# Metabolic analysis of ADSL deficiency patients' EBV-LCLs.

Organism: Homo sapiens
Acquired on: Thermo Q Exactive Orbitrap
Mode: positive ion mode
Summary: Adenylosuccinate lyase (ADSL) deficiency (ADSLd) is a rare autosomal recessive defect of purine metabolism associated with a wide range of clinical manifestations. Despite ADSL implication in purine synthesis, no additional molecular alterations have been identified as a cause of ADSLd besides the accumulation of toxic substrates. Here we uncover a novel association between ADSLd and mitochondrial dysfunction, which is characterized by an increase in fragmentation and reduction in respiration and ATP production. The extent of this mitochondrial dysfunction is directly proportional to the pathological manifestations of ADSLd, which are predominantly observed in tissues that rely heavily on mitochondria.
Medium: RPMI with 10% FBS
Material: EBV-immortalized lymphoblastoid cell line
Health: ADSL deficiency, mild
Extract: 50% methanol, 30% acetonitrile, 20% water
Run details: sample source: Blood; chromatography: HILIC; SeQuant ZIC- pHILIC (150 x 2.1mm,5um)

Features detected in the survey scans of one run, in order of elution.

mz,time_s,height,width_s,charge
175.108,1352,8.1e4,34,-
189.997,1353,7.9e4,197,-
98.984,1357,4.0e5,13,-
139.050,1358,1.2e5,20,-
98.984,1365,4.1e5,14,-
315.301,1380,8.8e4,42,-
214.253,1397,1.1e5,69,-
212.085,1397,1.0e5,39,-
98.984,1403,2.9e5,5,-
98.984,1412,3.5e5,14,-
332.331,1416,1.2e5,38,-
98.984,1422,3.0e5,17,-
212.103,1425,8.3e4,31,-
215.094,1425,8.0e4,64,-
212.085,1432,1.0e5,55,-
139.050,1433,1.2e5,71,-
98.984,1439,3.6e5,22,-
212.085,1446,1.2e5,29,-
139.050,1447,1.2e5,29,-
98.984,1460,3.6e5,10,-
212.087,1482,8.9e4,29,-
98.984,1483,3.2e5,18,-
139.050,1483,1.2e5,15,-
318.264,1483,8.3e4,34,-
